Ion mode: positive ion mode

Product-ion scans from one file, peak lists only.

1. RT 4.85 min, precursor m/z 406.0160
258.9992[4]
286.0103[4]
288.0059[8]
302.9713[3]
303.9742[6]
304.9669[100]
328.0370[3]
360.0098[13]
362.0239[6]
406.0157[42]

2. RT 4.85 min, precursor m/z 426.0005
340.9848[3]
382.0113[100]
426.0007[22]

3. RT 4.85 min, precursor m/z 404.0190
100.9512[1]
101.0055[1]
286.0103[4]
287.0132[11]
302.9716[28]
303.9742[100]
327.0444[5]
359.0165[16]
361.0320[8]

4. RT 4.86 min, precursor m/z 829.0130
340.9846[3]
382.0114[100]
426.0010[78]

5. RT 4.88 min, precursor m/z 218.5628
120.0443[35]
126.0371[19]
141.0606[100]
142.0511[17]
142.0685[67]
154.0683[20]
159.0441[20]
170.0632[26]
178.0319[17]
190.0320[74]

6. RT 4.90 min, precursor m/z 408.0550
141.0479[79]
158.0092[10]
178.0320[100]
190.0319[31]
207.0585[16]
224.0197[18]
231.0256[12]
306.9625[42]
318.0728[16]
364.0618[32]

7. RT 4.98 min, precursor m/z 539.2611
375.1782[4]
539.2615[100]

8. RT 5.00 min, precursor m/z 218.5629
120.0443[36]
126.0371[18]
141.0606[100]
142.0510[19]
142.0684[63]
154.0683[20]
159.0442[19]
170.0633[25]
178.0320[19]
190.0320[74]

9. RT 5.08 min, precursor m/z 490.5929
178.0320[40]
186.0586[13]
190.0320[100]
207.0592[15]
212.0743[29]
228.0466[16]
290.2679[15]
293.0594[17]
365.1006[31]
490.5928[90]

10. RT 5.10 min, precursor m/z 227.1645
81.0699[11]
93.0698[21]
97.0647[30]
107.0854[15]
111.0803[19]
125.0596[17]
135.1167[14]
149.1324[24]
181.1585[100]
209.1534[35]

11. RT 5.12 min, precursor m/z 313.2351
313.2348[100]

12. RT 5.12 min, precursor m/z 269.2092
95.0856[1]
178.0322[1]
190.0321[1]
228.2322[1]
251.2003[1]
269.2088[100]

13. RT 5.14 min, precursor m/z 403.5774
178.0321[15]
188.0739[9]
190.0320[61]
286.0103[10]
293.0602[9]
302.9715[100]
310.0439[57]
327.0465[18]
358.0126[17]
360.0288[10]

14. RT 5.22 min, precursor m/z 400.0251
112.0215[8]
140.0161[2]
179.9937[2]
219.9885[9]
258.9990[2]
261.0150[10]
305.0048[15]
366.0364[100]
382.0136[4]
400.0241[87]

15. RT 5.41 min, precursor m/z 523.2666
359.1827[4]
523.2664[100]

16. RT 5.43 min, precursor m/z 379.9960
89.0598[1]
379.9960[100]

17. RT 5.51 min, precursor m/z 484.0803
190.0319[100]
222.0039[5]
224.0197[8]
233.0741[7]
248.0059[5]
279.0618[33]
306.0488[6]
367.0567[19]
379.0565[12]
484.0814[51]

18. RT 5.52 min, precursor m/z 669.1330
178.0319[35]
190.0319[100]
224.0197[70]
259.0535[55]
277.0460[9]
367.0567[12]
379.0565[14]
464.0552[10]
482.0658[60]
669.1328[16]

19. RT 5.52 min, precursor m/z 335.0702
119.0161[13]
142.0685[27]
178.0322[33]
188.0740[55]
190.0321[100]
206.0273[22]
224.0200[45]
259.0538[30]
312.0669[20]
335.0700[55]

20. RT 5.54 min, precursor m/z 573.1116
112.0214[26]
158.0092[38]
178.0320[40]
190.0319[100]
277.0463[27]
297.0724[86]
333.0723[67]
367.0599[20]
394.0709[28]
573.1108[26]

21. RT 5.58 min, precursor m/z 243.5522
120.0444[30]
144.0478[8]
154.0320[6]
167.0400[12]
178.0322[26]
184.0339[6]
190.0321[100]
191.0359[6]
207.0587[11]
208.0427[8]

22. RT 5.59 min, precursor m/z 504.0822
142.0320[6]
188.0736[4]
190.0319[45]
224.0198[3]
295.0569[100]
296.0599[8]
317.0393[16]
338.9737[11]
356.9843[4]
504.0819[9]

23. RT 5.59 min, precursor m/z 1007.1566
295.0573[1]
310.9963[2]
338.9735[7]
356.9844[5]
370.9457[1]
372.9622[1]
524.0449[2]
525.0445[3]
526.0402[100]

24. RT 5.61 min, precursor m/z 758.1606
178.0317[23]
190.0319[100]
224.0195[36]
284.0859[27]
295.0565[58]
330.0733[66]
331.0564[31]
507.0968[17]
518.1237[52]
553.0848[27]

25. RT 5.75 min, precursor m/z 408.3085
81.0187[100]
94.0263[42]
150.0890[16]
164.1046[16]
178.1203[17]
192.1358[12]
206.1514[16]
221.1751[26]
250.1777[96]
266.1727[23]

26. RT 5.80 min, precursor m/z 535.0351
142.0685[7]
144.0842[7]
188.0739[74]
293.9581[16]
301.9804[100]
302.9884[92]
319.9916[26]
347.9679[32]
348.9762[45]
535.0346[42]

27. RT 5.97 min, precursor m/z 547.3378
96.0813[5]
190.0321[77]
193.0141[5]
233.0746[7]
279.0623[48]
305.1379[6]
368.2991[8]
394.3151[8]
428.3017[5]
547.3385[100]

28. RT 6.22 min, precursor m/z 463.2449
96.0808[6]
160.0249[5]
190.0319[83]
224.0197[6]
233.0741[11]
279.0619[55]
284.2040[8]
310.2195[9]
344.2078[6]
463.2444[100]

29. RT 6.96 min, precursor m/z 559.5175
559.5170[100]

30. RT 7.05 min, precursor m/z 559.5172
273.1815[1]
559.5171[100]

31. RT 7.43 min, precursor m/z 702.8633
90.9766[42]
97.0717[1]
158.9640[52]
215.9123[1]
226.9514[100]
294.9385[5]
362.9262[17]
430.9121[6]
515.1643[1]

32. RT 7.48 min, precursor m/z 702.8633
90.9766[39]
158.9641[52]
226.9514[100]
256.0806[1]
294.9382[6]
325.8632[1]
362.9260[19]
430.9147[6]
464.2059[1]

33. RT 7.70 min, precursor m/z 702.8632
90.9766[42]
158.9639[58]
176.9970[1]
198.8364[1]
226.9514[100]
294.9386[6]
362.9256[16]
430.9157[6]
465.3235[1]
595.8107[1]
